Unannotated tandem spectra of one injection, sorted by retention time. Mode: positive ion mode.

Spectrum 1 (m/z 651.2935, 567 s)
**0-5%** 237.109, 613.050, 634.678
**5-30%** 173.114, 185.023, 203.034, 269.115, 320.657, 337.138, 366.235, 499.173, 607.213
**30-100%** 498.172, 651.290

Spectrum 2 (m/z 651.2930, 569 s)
**5-30%** 295.040, 328.006, 337.099, 358.123, 377.176, 403.184, 422.476, 432.199, 498.179, 499.170, 579.277, 590.071, 607.262
**30-100%** 651.296

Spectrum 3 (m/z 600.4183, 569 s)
**5-30%** 93.069, 119.083, 121.103, 157.100, 165.095, 167.105, 169.103, 173.094, 175.110, 233.151, 253.167, 273.188, 583.407
**30-100%** 600.418

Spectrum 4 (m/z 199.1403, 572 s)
**30-100%** 97.099, 153.950, 158.963, 163.145, 174.970, 176.959, 177.952, 181.125, 199.141

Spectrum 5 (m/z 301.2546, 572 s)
**0-5%** 96.081, 114.094, 149.135, 165.163, 170.120, 299.150
**5-30%** 95.090, 179.127, 247.239, 265.258, 282.244, 283.282
**30-100%** 282.279, 301.252

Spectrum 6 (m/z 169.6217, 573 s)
**30-100%** 79.052, 83.060, 100.071, 135.114, 152.081, 153.132

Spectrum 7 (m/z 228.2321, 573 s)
**5-30%** 142.974, 159.971, 190.051, 198.047, 199.955, 201.056, 209.104, 209.186, 214.058, 219.173
**30-100%** 135.062, 173.968, 175.041, 228.233

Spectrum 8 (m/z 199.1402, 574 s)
**30-100%** 83.084, 111.075, 117.959, 128.952, 158.961, 171.034, 174.968, 176.962, 178.861, 190.145, 194.087, 195.830, 196.785

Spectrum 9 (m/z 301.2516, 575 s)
**5-30%** 82.074, 85.068, 112.121, 121.104, 142.124, 181.199, 199.187, 247.252, 265.267, 282.242, 283.280, 284.272
**30-100%** 282.280, 301.254

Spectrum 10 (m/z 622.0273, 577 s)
**0-5%** 121.102, 166.084, 243.153, 260.935, 267.941, 332.314, 337.182, 349.970, 478.002
**5-30%** 212.912, 337.107, 338.105, 540.006
**30-100%** 622.030

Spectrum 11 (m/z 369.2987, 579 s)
**5-30%** 220.916, 241.044, 265.267, 276.860, 301.870, 302.143, 305.910, 316.158, 326.992, 327.171, 331.215, 342.873, 361.899
**30-100%** 369.297

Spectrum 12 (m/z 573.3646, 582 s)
**5-30%** 165.069, 242.221, 282.127, 288.924, 293.275, 373.178, 427.314, 428.309, 445.323, 512.748, 527.989, 548.993
**30-100%** 187.097, 241.216

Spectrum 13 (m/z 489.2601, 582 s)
**0-5%** 189.159, 331.101, 365.145, 438.350, 448.839, 471.331, 487.291
**5-30%** 79.057, 90.975, 174.957, 185.021, 327.230, 337.137
**30-100%** 489.262

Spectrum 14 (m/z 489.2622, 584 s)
**5-30%** 95.084, 173.062, 185.024, 234.837, 263.210, 300.811, 322.824, 337.158, 355.157, 437.187, 446.829, 452.243, 487.028
**30-100%** 489.261

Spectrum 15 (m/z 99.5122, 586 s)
**5-30%** 83.084
**30-100%** 78.998, 80.941, 87.004, 97.009

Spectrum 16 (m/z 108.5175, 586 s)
**5-30%** 87.093
**30-100%** 87.005, 96.009, 98.014

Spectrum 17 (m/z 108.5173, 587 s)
**5-30%** 107.013
**30-100%** 86.006, 87.006, 96.011, 98.015

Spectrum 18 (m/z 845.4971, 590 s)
**5-30%** 301.087, 476.554, 519.279, 520.281, 589.839, 591.313, 610.464, 677.863, 712.251, 759.427, 761.461, 807.999, 827.478
**30-100%** 845.500

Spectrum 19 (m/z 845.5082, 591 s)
**5-30%** 105.069, 109.115, 282.075, 336.258, 373.114, 469.207, 495.226, 519.298, 628.452, 691.392, 808.003, 841.543
**30-100%** 759.424, 845.505

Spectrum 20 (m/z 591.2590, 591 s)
**0-5%** 220.950, 405.786, 460.232, 563.264
**5-30%** 307.975, 472.217, 473.228, 474.247, 487.244, 487.270, 488.243, 531.242, 589.246
**30-100%** 591.261

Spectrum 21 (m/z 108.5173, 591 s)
**5-30%** 96.997
**30-100%** 89.008, 96.009, 98.016, 98.937, 105.013

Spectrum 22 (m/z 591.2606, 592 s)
**0-5%** 149.086, 445.205, 474.241, 488.250, 503.252, 529.226, 532.245, 533.245
**5-30%** 459.216, 473.232, 487.249, 531.238, 589.245
**30-100%** 591.260

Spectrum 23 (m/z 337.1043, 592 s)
**0-5%** 125.134, 189.000
**5-30%** 101.073, 153.163, 178.976, 188.047, 218.873, 235.876, 238.912, 272.172, 319.167
**30-100%** 337.106

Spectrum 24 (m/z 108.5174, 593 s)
**5-30%** 77.997, 94.013
**30-100%** 96.009, 98.015

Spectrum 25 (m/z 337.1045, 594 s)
**5-30%** 123.109, 142.967, 210.043, 211.008, 212.868, 214.038, 257.145, 284.021, 286.079, 295.150, 298.045, 308.912, 319.145
**30-100%** 337.104

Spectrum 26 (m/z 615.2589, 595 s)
**5-30%** 165.090, 319.267, 354.186, 510.125, 510.209, 535.335, 539.149, 541.247, 541.289, 584.232, 590.226
**30-100%** 539.240, 540.249, 615.261

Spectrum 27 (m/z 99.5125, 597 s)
**5-30%** 79.001, 87.005, 88.006, 98.008
**30-100%** 96.010, 97.011

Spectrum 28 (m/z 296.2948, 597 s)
**5-30%** 79.055, 81.069, 85.104, 100.074, 139.109, 199.032, 203.188, 209.192, 228.128, 233.895, 250.931, 257.255
**30-100%** 279.268, 296.297

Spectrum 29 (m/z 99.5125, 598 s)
**30-100%** 87.004, 88.004, 96.012, 97.011

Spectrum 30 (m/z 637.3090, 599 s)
**5-30%** 262.981, 337.015, 393.083, 449.152, 471.119, 525.189, 526.183, 532.776, 553.661, 581.174, 582.237, 613.237
**30-100%** 581.244, 637.303

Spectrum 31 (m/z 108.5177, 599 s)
**5-30%** 77.997, 93.002, 101.012, 105.019
**30-100%** 87.007, 96.010

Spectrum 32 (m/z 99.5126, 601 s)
**5-30%** 88.003, 96.976, 96.995
**30-100%** 87.004, 88.025, 96.011, 97.010

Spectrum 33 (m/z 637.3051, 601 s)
**5-30%** 147.117, 194.098, 213.105, 338.029, 435.180, 567.677, 582.254, 583.252, 635.430
**30-100%** 337.022, 393.087, 525.177, 581.248, 637.310

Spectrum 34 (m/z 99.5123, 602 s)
**5-30%** 79.998, 98.007
**30-100%** 88.003, 97.011

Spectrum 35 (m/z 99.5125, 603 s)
**30-100%** 88.006, 90.948, 92.950, 96.012, 97.011, 98.005

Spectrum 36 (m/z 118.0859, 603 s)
**5-30%** 76.931
**30-100%** 118.084

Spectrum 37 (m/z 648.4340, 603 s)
**5-30%** 169.049, 169.084, 187.098, 227.090, 373.189, 409.258, 413.180, 431.227, 613.394, 614.399, 648.432
**30-100%** 241.217, 245.136, 427.307

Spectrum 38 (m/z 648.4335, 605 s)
**5-30%** 227.088, 242.223, 246.139, 337.103, 373.181, 409.254, 427.303, 431.229, 614.395, 648.430
**30-100%** 241.216, 245.139, 413.177, 613.398

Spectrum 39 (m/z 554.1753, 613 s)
**5-30%** 115.965, 224.066, 268.004, 281.053, 285.010, 297.072, 373.098, 528.506
**30-100%** 223.064, 225.046, 299.063, 355.069, 371.103, 372.100

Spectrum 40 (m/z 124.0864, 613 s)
**5-30%** 115.958
**30-100%** 124.087

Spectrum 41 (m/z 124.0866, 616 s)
**0-5%** 82.065
**30-100%** 124.087

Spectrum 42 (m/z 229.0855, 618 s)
**5-30%** 118.941, 118.968, 119.054, 131.046, 134.038, 175.038, 183.971, 186.959, 189.121, 199.986, 202.105, 204.961, 210.953
**30-100%** 229.083

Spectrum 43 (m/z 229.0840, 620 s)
**5-30%** 85.044, 128.944, 129.970, 145.926, 145.953, 163.939, 173.063, 181.959, 186.980, 187.041, 187.071, 188.102, 205.966
**30-100%** 229.088

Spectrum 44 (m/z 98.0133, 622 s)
**5-30%** 88.004
**30-100%** 92.950, 96.010, 98.014

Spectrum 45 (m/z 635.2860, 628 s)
**0-5%** 445.194, 459.226, 473.204, 531.240, 547.265, 577.267
**5-30%** 474.197, 475.205, 548.251, 575.268, 576.269, 607.292, 608.294
**30-100%** 635.290

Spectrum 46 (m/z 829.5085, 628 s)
**0-5%** 336.255, 507.405, 828.004
**5-30%** 335.262, 465.205, 519.292, 520.295, 744.441, 745.447, 811.495, 812.494, 825.970
**30-100%** 743.433, 829.509

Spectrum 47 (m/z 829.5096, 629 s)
**0-5%** 336.259, 465.211, 507.412, 508.405
**5-30%** 335.258, 519.296, 520.300, 612.468, 744.443, 745.437, 811.493, 825.972
**30-100%** 743.433, 829.506

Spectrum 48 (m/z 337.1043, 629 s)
**5-30%** 90.982, 93.069, 193.196, 262.222, 270.931, 316.881, 319.055, 319.281, 333.666, 334.886, 335.191, 335.267
**30-100%** 337.104

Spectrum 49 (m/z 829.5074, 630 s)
**0-5%** 247.128, 313.273, 529.387
**5-30%** 465.212, 519.297, 612.472, 731.435, 811.504, 813.503, 825.967, 827.977
**30-100%** 743.435, 744.438, 829.509

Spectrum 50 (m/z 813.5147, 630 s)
**0-5%** 123.117, 133.101, 183.114, 185.050, 217.156, 301.089, 504.798, 536.273
**5-30%** 259.205, 333.250, 519.295, 535.285, 612.470
**30-100%** 813.513

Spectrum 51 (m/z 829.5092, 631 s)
**5-30%** 243.124, 336.261, 465.210, 507.413, 519.294, 612.459, 745.444, 746.453, 811.496, 825.969, 827.966
**30-100%** 743.436, 744.443, 829.509

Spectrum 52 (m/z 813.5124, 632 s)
**0-5%** 413.053
**5-30%** 95.086, 135.967, 190.907, 227.133, 232.210, 336.266, 416.265, 519.299, 612.481, 715.445, 743.422, 810.908
**30-100%** 813.510

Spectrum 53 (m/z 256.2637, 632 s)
**5-30%** 83.083, 100.943, 174.012, 188.152, 189.163, 190.105, 192.907, 204.902, 222.158, 237.218, 241.975, 251.910, 254.250
**30-100%** 256.262

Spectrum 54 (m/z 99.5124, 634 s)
**5-30%** 74.938, 87.003, 87.040, 88.006, 89.002, 97.027, 98.008
**30-100%** 97.009

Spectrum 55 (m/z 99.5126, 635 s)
**5-30%** 88.007, 89.000, 98.008
**30-100%** 76.997, 97.013

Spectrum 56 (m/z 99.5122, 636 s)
**5-30%** 87.005, 98.003
**30-100%** 97.010

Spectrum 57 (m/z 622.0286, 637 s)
**0-5%** 126.100, 135.115, 255.259, 539.968, 578.950, 582.301
**5-30%** 247.934, 275.275, 311.315, 430.835, 540.006, 620.502
**30-100%** 310.310, 622.032

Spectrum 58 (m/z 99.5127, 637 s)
**5-30%** 87.007, 88.003, 89.003
**30-100%** 97.010

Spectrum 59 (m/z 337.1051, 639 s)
**0-5%** 97.098, 200.856, 206.114, 254.253, 301.256, 321.891
**5-30%** 81.071, 125.014, 135.118, 306.992, 315.830, 319.299, 333.818
**30-100%** 337.104

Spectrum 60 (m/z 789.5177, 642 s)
**5-30%** 132.085, 165.053, 254.073, 335.252, 349.244, 454.195, 611.454, 619.322, 628.482, 747.431
**30-100%** 275.202, 609.453, 610.448, 627.462

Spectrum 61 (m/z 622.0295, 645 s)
**0-5%** 174.082, 228.994, 247.929, 267.747, 289.942, 331.949, 334.260, 455.958, 554.214, 556.591, 562.636
**5-30%** 475.983, 540.010
**30-100%** 622.027

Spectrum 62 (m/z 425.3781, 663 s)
**5-30%** 119.086, 123.120, 135.119, 137.133, 190.169, 217.195, 382.241, 407.368, 423.244, 423.361
**30-100%** 205.194, 377.221, 395.226, 425.373

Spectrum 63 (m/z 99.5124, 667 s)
**5-30%** 79.002, 92.941, 93.031
**30-100%** 88.002, 97.008, 98.009

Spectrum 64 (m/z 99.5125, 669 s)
**5-30%** 83.080, 87.000, 87.936, 88.005
**30-100%** 97.008

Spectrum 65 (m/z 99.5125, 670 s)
**5-30%** 96.960, 98.007
**30-100%** 88.000, 97.011

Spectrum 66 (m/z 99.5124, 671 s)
**5-30%** 76.935, 82.071
**30-100%** 88.006, 97.009

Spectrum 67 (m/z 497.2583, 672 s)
**5-30%** 85.032, 142.998, 170.995, 227.038, 243.040, 279.088, 335.252, 336.160, 479.303, 494.576, 495.562
**30-100%** 225.044, 332.153, 335.151

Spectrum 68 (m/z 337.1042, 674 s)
**5-30%** 93.068, 95.093, 133.978, 137.133, 141.022, 155.177, 173.131, 243.212, 296.369, 319.299
**30-100%** 335.258, 337.106

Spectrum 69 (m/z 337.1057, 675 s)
**30-100%** 93.069, 127.147, 139.986, 169.881, 218.877, 254.871, 268.835, 296.771, 298.801, 308.871, 308.899, 311.754, 333.814, 335.291

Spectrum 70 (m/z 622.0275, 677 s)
**0-5%** 167.946, 204.973, 382.210, 393.969, 477.989, 558.031, 562.288, 575.268, 577.879, 619.445
**5-30%** 246.926, 312.328, 540.000
**30-100%** 622.029

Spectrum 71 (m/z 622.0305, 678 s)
**5-30%** 431.191, 446.215, 447.216, 462.236, 505.223, 505.258, 506.228, 593.283
**30-100%** 460.225, 461.232, 533.254, 561.285, 562.290, 622.031

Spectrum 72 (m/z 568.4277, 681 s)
**5-30%** 131.084, 133.103, 143.087, 145.098, 157.105, 159.117, 170.107, 171.119, 183.114, 185.131, 201.162, 209.141, 476.371
**30-100%** 568.429

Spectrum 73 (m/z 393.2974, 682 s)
**5-30%** 79.054, 83.084, 149.133, 150.953, 199.150, 272.937, 279.231, 309.265, 350.021, 350.852, 368.208, 371.796, 382.743
**30-100%** 393.296

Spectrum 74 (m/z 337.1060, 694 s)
**0-5%** 251.237
**5-30%** 95.086, 98.097, 123.876, 134.999, 135.114, 246.899, 255.086, 272.862, 289.856, 302.821, 303.312, 335.205
**30-100%** 337.102

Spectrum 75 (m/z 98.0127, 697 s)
**30-100%** 86.505, 95.510, 98.012

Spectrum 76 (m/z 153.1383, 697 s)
**5-30%** 84.934, 107.935
**30-100%** 153.138

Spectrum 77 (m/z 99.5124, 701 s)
**5-30%** 88.004, 93.003, 97.972, 98.008
**30-100%** 97.010

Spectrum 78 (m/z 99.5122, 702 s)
**5-30%** 88.004, 96.987, 98.002
**30-100%** 97.009

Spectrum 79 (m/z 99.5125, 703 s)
**5-30%** 74.935, 97.953
**30-100%** 88.007, 89.004, 92.945, 97.009, 98.006

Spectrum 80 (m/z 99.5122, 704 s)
**5-30%** 88.004, 89.003, 97.132, 98.004
**30-100%** 97.011

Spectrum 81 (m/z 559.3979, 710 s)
**5-30%** 132.989, 162.910, 247.132, 277.136, 286.814, 294.942, 335.199, 350.799, 371.231, 375.103, 431.654, 432.764, 484.663
**30-100%** 559.391

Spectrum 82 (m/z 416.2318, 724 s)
**5-30%** 81.068, 83.090, 107.965, 121.100, 161.129, 220.971, 235.100, 245.067, 262.889, 285.077, 332.156
**30-100%** 95.085, 261.223, 286.123

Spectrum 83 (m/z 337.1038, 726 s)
**0-5%** 202.986
**5-30%** 81.068, 93.069, 135.116, 147.116, 149.136, 161.135, 184.882, 277.138, 311.838, 334.898, 335.223
**30-100%** 335.260, 337.107

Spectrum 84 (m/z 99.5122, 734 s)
**5-30%** 74.937, 88.005, 89.000, 94.001
**30-100%** 97.009

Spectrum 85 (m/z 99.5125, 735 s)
**5-30%** 79.000, 89.970, 92.948, 97.881
**30-100%** 88.002, 97.010, 98.006

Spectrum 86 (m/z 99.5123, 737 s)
**5-30%** 88.004, 98.009
**30-100%** 97.009

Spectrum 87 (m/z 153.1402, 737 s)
**5-30%** 95.063, 110.079, 110.915, 112.090, 126.075, 135.068
**30-100%** 153.138

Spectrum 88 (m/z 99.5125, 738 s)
**5-30%** 74.939, 93.956, 97.045
**30-100%** 88.005, 97.010, 98.008

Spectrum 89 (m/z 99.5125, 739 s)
**5-30%** 79.996, 88.012, 97.029
**30-100%** 97.009

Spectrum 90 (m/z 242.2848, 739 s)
**5-30%** 140.071, 147.097, 148.073, 155.971, 179.970, 187.094, 198.146, 199.037, 199.215, 201.076, 201.134, 215.127, 228.886
**30-100%** 242.287

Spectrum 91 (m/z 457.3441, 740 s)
**5-30%** 120.965, 162.910, 240.278, 294.785, 343.765, 345.228, 345.258, 394.283, 408.770, 426.720, 438.240, 455.388
**30-100%** 233.090, 457.341

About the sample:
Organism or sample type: Citrus sinensis
Mass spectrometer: maXis 4G
Preparation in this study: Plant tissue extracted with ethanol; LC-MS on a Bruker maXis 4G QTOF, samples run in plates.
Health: Non-Survivor
Material: Leaf
Strain: Ruby Red
Genotype: rootstock: 897 (Cleo x Flying Dragon Trifoliate)
Hlb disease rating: 1
Data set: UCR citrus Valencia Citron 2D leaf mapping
